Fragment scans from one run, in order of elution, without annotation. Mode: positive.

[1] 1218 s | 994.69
strong (>30%): 449.42 621.60 639.55 657.53 713.66 909.68 927.80
medium (5-30%): 425.34 431.36 443.41 515.35 531.43 595.58 603.56 927.17 945.76
weak (<5%): 429.45 671.63

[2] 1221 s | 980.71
strong (>30%): 449.40 621.63 639.57 657.55 699.64 895.78 913.66
medium (5-30%): 431.43 515.41 531.36 603.64 931.80
weak (<5%): 429.42 443.39 497.47 587.32 671.61 877.66

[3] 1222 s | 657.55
strong (>30%): 639.54
medium (5-30%): 313.27 317.31 425.36 443.33 449.50 513.40 577.48 603.75 621.64
weak (<5%): 231.23 269.28 305.13 319.33 329.39 429.55 487.47 613.52

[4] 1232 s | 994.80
strong (>30%): 449.43 621.53 639.60 657.52 713.67 909.69 927.82
medium (5-30%): 429.42 431.40 443.46 515.43 671.62 927.21 945.86
weak (<5%): 331.31 497.40 531.51 603.66

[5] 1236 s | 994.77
strong (>30%): 449.38 621.62 639.63 657.51 713.62 909.74 927.67
medium (5-30%): 443.37 515.40 595.57 603.54 671.49 945.81
weak (<5%): 429.49 513.41 531.34 601.40 891.75

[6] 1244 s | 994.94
strong (>30%): 449.32 621.60 639.58 657.67 713.72 909.80 927.68
medium (5-30%): 331.31 443.53 595.65 601.17 603.58 945.74
weak (<5%): 389.30 429.52 531.42 671.58 689.54

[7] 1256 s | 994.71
strong (>30%): 449.39 621.60 639.55 657.62 713.44 909.77 927.74
medium (5-30%): 431.25 497.40 601.51 603.76 613.59 945.45
weak (<5%): 443.42 513.34 515.34 531.43 891.63

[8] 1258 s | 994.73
strong (>30%): 449.39 621.63 639.59 657.52 713.65 909.74 927.78
medium (5-30%): 389.32 443.36 497.64 515.40 595.55 603.62 671.66 731.82 945.78
weak (<5%): 425.51 613.43

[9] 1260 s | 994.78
strong (>30%): 449.35 621.64 639.61 657.55 713.63 909.69 927.76
medium (5-30%): 431.29 601.72 603.50 613.52 731.86 891.55 945.67
weak (<5%): 425.34 497.40 515.38 595.57

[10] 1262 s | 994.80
strong (>30%): 449.31 621.52 639.53 657.63 713.61 909.88 927.75
medium (5-30%): 431.51 443.56 469.54 471.63 515.38 531.38 577.74 595.46 603.57 731.73 945.45

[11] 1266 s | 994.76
strong (>30%): 449.35 621.64 639.54 657.53 713.71 909.73 927.66
medium (5-30%): 431.38 513.43 515.39 577.52 595.70 601.29 603.62 671.66 945.77
weak (<5%): 429.34 731.62

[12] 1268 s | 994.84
strong (>30%): 449.37 621.52 639.50 657.55 713.70 909.72 927.67
medium (5-30%): 389.55 429.38 431.48 443.51 531.30 601.69 640.27 945.77
weak (<5%): 331.31 387.38 603.57

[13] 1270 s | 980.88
strong (>30%): 449.28 621.58 639.55 657.56 699.63 895.76 913.82
medium (5-30%): 429.33 431.48 443.33 515.39 531.47 533.43 717.71 877.79 913.18 931.73
weak (<5%): 503.35

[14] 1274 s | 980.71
strong (>30%): 449.37 621.59 639.55 657.59 699.59 895.69 913.72
medium (5-30%): 331.33 425.25 429.42 431.51 443.51 515.36 603.53 689.57 877.72 931.76
weak (<5%): 587.47

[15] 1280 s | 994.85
strong (>30%): 449.44 621.49 639.65 657.59 713.57 909.79 927.80
medium (5-30%): 331.29 425.42 443.53 513.37 515.45 595.51 603.51 731.79 891.89 927.16 945.61

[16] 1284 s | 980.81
strong (>30%): 449.36 639.58 657.61 699.70 895.69 913.80
medium (5-30%): 371.47 405.38 425.58 431.37 443.32 515.39 531.58 533.17 595.58 603.63 621.61 931.64

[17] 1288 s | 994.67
strong (>30%): 449.42 621.39 639.55 657.61 713.69 909.72 927.64
medium (5-30%): 331.45 389.47 431.36 443.40 451.20 515.54 595.61 601.18 865.42 891.75 945.91

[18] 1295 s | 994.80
strong (>30%): 449.40 621.68 639.60 657.60 713.68 909.81 927.60
medium (5-30%): 331.21 405.39 425.58 443.41 485.65 515.38 577.76 603.68 671.81 731.58 891.90

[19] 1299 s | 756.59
strong (>30%): 671.58 689.58
medium (5-30%): 407.31 429.39 447.40 461.50 463.46 653.57 707.62
weak (<5%): 635.46

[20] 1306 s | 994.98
strong (>30%): 449.37 621.58 639.67 657.54 713.62 909.69 927.78
medium (5-30%): 387.52 413.37 425.53 429.46 431.37 451.37 595.67 603.66 891.52 942.03 945.99

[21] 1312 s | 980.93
strong (>30%): 449.39 621.62 639.68 657.49 699.60 895.70 913.70
medium (5-30%): 405.34 413.20 429.31 431.47 453.76 495.56 497.34 515.15 603.46 913.04 927.84

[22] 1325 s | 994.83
strong (>30%): 449.25 639.63 657.52 713.61 909.75 927.89
medium (5-30%): 331.39 429.63 431.43 443.58 451.32 513.36 515.33 577.59 595.62 621.61 927.13 945.78

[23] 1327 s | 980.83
strong (>30%): 449.40 621.66 639.49 657.60 699.53 895.71 913.81
medium (5-30%): 331.21 357.58 429.35 431.47 513.67 531.39 559.46 579.43 717.72 913.13 931.51

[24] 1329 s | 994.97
strong (>30%): 449.43 639.51 657.51 713.73 909.72 927.74
medium (5-30%): 395.48 411.42 413.54 497.67 515.53 527.57 529.47 531.43 621.53 622.63 635.30 891.64

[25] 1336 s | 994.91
strong (>30%): 449.40 621.57 639.60 657.10 657.71 713.74 909.71 927.75
medium (5-30%): 407.44 413.70 427.45 429.62 497.56 531.47 537.64 603.80 891.64 941.61

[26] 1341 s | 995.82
strong (>30%): 640.59 658.58 714.61 910.74 928.73
medium (5-30%): 430.41 432.34 449.27 450.47 487.48 596.66 622.84 639.60 657.50 672.60 699.60 909.97 946.69

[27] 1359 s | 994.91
strong (>30%): 449.41 621.57 639.63 657.47 713.74 909.78 927.69
medium (5-30%): 389.51 405.55 431.59 443.73 469.38 489.69 515.45 531.52 533.42 941.69 945.85

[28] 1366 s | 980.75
strong (>30%): 449.43 621.53 639.56 657.57 699.73 895.77 913.71
medium (5-30%): 287.35 331.39 430.90 451.63 513.40 531.59 577.76 595.61 603.42 613.55 931.73

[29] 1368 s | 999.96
strong (>30%): 981.89 982.95
medium (5-30%): 729.54 949.91 955.88 956.94
weak (<5%): 730.60 937.98 967.85

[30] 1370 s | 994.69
strong (>30%): 449.37 639.56 657.58 909.80 927.75
medium (5-30%): 429.54 431.57 451.51 513.50 515.48 531.47 577.67 599.58 603.69 621.51 653.63 713.40 714.01

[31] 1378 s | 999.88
strong (>30%): 981.88 982.96
medium (5-30%): 955.98 957.03
weak (<5%): 711.88 729.51 950.64 967.71

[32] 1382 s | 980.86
strong (>30%): 449.30 621.63 639.66 657.61 699.77 895.67 913.48
medium (5-30%): 293.37 429.34 443.58 481.29 515.33 595.59 603.55 685.72 711.62 882.87 931.77

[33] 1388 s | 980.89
strong (>30%): 449.36 621.62 639.64 657.59 699.67 895.62 913.65
medium (5-30%): 331.20 425.46 431.24 437.61 513.46 515.55 587.44 595.61 603.52 931.80 938.18

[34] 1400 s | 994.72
strong (>30%): 449.37 621.61 639.50 657.60 909.82 927.71
medium (5-30%): 371.38 425.55 429.38 431.33 469.48 515.48 559.88 603.63 653.53 713.75 731.64 945.66

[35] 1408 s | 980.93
strong (>30%): 449.46 621.62 639.57 657.55 699.65 895.66 913.68
medium (5-30%): 279.25 389.38 429.39 515.54 531.33 533.43 595.56 653.64 671.83 717.81 931.79

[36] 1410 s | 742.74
strong (>30%): 657.59 675.44
medium (5-30%): 449.47 461.36 621.65 639.51 658.58
weak (<5%): 349.15 443.48 447.40 450.47 676.46 693.64

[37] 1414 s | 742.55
strong (>30%): 657.60 675.46
medium (5-30%): 449.41 461.37 531.35 639.63
weak (<5%): 349.23 389.43 533.43 621.48 689.21 693.51

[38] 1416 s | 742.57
strong (>30%): 449.38 657.49 675.57
medium (5-30%): 461.45 621.58 639.60
weak (<5%): 349.33 407.52 429.45 431.49 443.40 531.35 693.53

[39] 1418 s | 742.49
strong (>30%): 657.60 675.58
medium (5-30%): 449.31 461.45 621.54 639.54
weak (<5%): 407.29 447.44 531.36 613.44 693.63

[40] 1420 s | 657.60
strong (>30%): 621.61 639.64
medium (5-30%): 247.31 265.26 303.21 329.28 389.50 425.38 443.60 449.46 453.60 479.49 487.54 497.53 577.67 595.55 603.51 613.64

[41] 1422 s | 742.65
strong (>30%): 449.41 657.49 675.56
medium (5-30%): 461.47 621.62 639.56
weak (<5%): 407.46 429.41 443.46 481.33 515.28 531.44 658.59 693.52

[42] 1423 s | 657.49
strong (>30%): 621.58 639.55
medium (5-30%): 329.41 385.74 387.30 425.63 429.48 443.61 449.29 469.54 473.51 497.50 577.63 585.49 595.54 603.61
weak (<5%): 263.09 411.40

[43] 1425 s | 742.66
strong (>30%): 449.34 657.60 675.49
medium (5-30%): 461.39 621.63 639.65
weak (<5%): 349.32 407.43 429.40 447.39 531.34 693.56

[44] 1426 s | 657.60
strong (>30%): 621.62 639.53
medium (5-30%): 265.25 331.40 405.31 429.44 443.37 449.39 451.52 497.50 513.36 515.52 595.60 613.53
weak (<5%): 243.26 247.22 479.60 531.72

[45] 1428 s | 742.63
strong (>30%): 657.60 675.46
medium (5-30%): 449.31 461.37 621.57 639.47
weak (<5%): 349.31 407.41 447.34 531.29 693.50

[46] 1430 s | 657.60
strong (>30%): 621.65 639.56
medium (5-30%): 389.25 425.55 449.30 497.41 595.58 603.60
weak (<5%): 247.09 347.08 387.07 411.35 429.49 443.26 453.42 515.46 577.55 613.58

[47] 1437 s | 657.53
strong (>30%): 639.55
medium (5-30%): 313.38 389.51 411.51 425.48 429.35 443.50 449.37 513.40 603.58 613.52 621.62
weak (<5%): 307.57 309.28 435.44 453.48 497.54 533.31

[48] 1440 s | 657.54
strong (>30%): 639.66
medium (5-30%): 259.25 275.01 389.54 425.33 429.50 443.49 449.40 469.62 487.38 531.65 621.51
weak (<5%): 189.39 223.14 315.44 321.40 365.50 613.70

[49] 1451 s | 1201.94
strong (>30%): 603.53 621.54 863.75 881.80 941.78 959.81 1201.86
medium (5-30%): 479.52 497.38 559.55 577.69 585.60 639.62 817.75 879.67 909.70 923.70 1184.08

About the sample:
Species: Celastrus orbiculatus
MS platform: Thermo LTQ
Study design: Fractions and isolated compounds from Celastrus orbiculatus were analysed by mass spectrometry, focusing on dihydroagarofuran sesquiterpenoids. No comparison between experimental groups is defined.
Study: 20200424 Celastrace orbiculatus CBNU
Repository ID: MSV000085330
